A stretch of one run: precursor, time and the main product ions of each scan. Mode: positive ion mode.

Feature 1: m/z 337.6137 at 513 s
picco 121.0657: 27.6
picco 136.0060: 26.5
picco 145.0667: 32.7
picco 161.0979: 49.0
picco 205.0298: 34.7
picco 229.0361: 30.6
picco 306.1849: 33.7
picco 307.9020: 29.6
picco 307.9988: 43.9
picco 313.1477: 31.6
picco 314.7979: 25.5
picco 321.0900: 35.7
picco 324.1109: 100.0
picco 335.0702: 26.5

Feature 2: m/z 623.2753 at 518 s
picco 181.0881: 14.9
picco 196.1103: 34.7
picco 266.1530: 21.4
picco 308.0923: 9.4
picco 310.0721: 13.3
picco 310.1064: 39.0
picco 338.1025: 100.0
picco 339.1075: 25.8
picco 340.1159: 91.1
picco 341.1193: 25.5
picco 603.2480: 17.9
picco 621.2122: 14.1
picco 621.2589: 91.8
picco 623.2761: 88.5

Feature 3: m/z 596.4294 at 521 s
picco 83.0468: 5.2
picco 135.0781: 3.7
picco 258.0787: 5.7
picco 313.1445: 13.3
picco 314.1443: 3.9
picco 337.1022: 4.4
picco 417.3261: 4.6
picco 493.3271: 10.7
picco 494.3338: 3.8
picco 537.3914: 20.3
picco 538.3976: 8.3
picco 573.3089: 6.7
picco 593.3868: 5.3
picco 596.4305: 100.0

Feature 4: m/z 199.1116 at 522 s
picco 82.0656: 12.8
picco 115.0534: 10.3
picco 129.0757: 10.3
picco 143.0461: 11.6
picco 156.9598: 20.7
picco 158.9782: 14.1
picco 166.0788: 13.2
picco 170.1093: 11.6
picco 174.9723: 73.5
picco 176.0428: 23.1
picco 184.0487: 12.0
picco 184.0897: 16.5
picco 192.9877: 12.0
picco 199.1137: 100.0

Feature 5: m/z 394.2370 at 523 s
picco 121.0286: 10.2
picco 137.1386: 5.8
picco 143.0830: 8.3
picco 163.1291: 7.1
picco 166.0497: 6.1
picco 177.0425: 8.5
picco 187.0753: 20.2
picco 216.0887: 9.4
picco 232.0952: 72.8
picco 248.8992: 6.0
picco 306.1798: 21.1
picco 324.7057: 6.6
picco 327.1988: 7.7
picco 394.2383: 100.0

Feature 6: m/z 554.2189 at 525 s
picco 121.1016: 6.3
picco 175.1482: 7.2
picco 250.1576: 9.5
picco 251.1667: 6.2
picco 281.0648: 6.2
picco 286.0748: 11.5
picco 310.1081: 29.7
picco 311.1079: 7.6
picco 338.1025: 36.8
picco 339.1056: 10.1
picco 363.2592: 9.4
picco 381.2771: 8.1
picco 483.3444: 7.1
picco 554.2184: 100.0

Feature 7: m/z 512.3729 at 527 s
picco 120.0424: 6.6
picco 123.0790: 5.0
picco 133.0994: 2.6
picco 137.0952: 2.7
picco 171.1177: 2.8
picco 285.2224: 3.0
picco 295.2431: 4.2
picco 321.1635: 2.9
picco 382.2812: 3.1
picco 435.3262: 7.4
picco 453.3417: 11.3
picco 454.3387: 4.6
picco 510.3728: 3.2
picco 512.3737: 100.0

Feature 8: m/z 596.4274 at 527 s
picco 181.0891: 6.7
picco 196.1124: 13.6
picco 197.1387: 5.0
picco 267.1617: 7.4
picco 284.1700: 5.8
picco 313.1523: 6.7
picco 435.3326: 7.3
picco 493.3286: 19.4
picco 494.3588: 7.2
picco 537.3931: 28.0
picco 538.3965: 8.6
picco 573.3101: 18.1
picco 591.3144: 5.0
picco 596.4251: 100.0

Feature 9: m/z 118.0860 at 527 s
picco 115.5028: 3.9
picco 118.0861: 100.0

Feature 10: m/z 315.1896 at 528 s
picco 121.1004: 19.8
picco 149.0579: 31.6
picco 157.1009: 16.5
picco 195.0533: 14.0
picco 215.0662: 20.6
picco 257.0795: 29.8
picco 284.3438: 15.1
picco 285.1813: 14.0
picco 294.1707: 26.5
picco 302.6868: 25.7
picco 305.1834: 23.2
picco 306.1825: 15.1
picco 313.1428: 100.0
picco 313.2552: 23.5

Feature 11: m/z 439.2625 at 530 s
picco 239.1574: 8.5
picco 313.2774: 7.5
picco 363.1916: 5.5
picco 381.1985: 9.1
picco 400.1802: 7.4
picco 403.1826: 7.5
picco 409.1845: 100.0
picco 409.6857: 42.8
picco 410.1945: 20.0
picco 410.6907: 5.8
picco 418.1865: 18.8
picco 418.6883: 8.8
picco 420.6920: 6.5
picco 421.1923: 4.6

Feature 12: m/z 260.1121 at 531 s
picco 189.0563: 19.7
picco 201.0486: 12.4
picco 205.0504: 12.4
picco 209.0665: 21.3
picco 213.0612: 12.2
picco 217.0490: 17.4
picco 219.0844: 26.0
picco 227.0672: 19.1
picco 228.0914: 100.0
picco 229.0494: 62.7
picco 237.0930: 52.1
picco 248.0924: 20.5
picco 249.1077: 16.4
picco 258.1079: 12.2

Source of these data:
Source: Citrus sinensis
Mass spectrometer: maXis 4G
Preparation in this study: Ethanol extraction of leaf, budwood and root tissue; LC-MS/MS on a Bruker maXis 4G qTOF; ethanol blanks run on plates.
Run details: material: Roots; extract: ethanol; setting: orchard grove; strain: Valencia scion; disease rating: 3; genotype: rootstock Swingle
Dataset: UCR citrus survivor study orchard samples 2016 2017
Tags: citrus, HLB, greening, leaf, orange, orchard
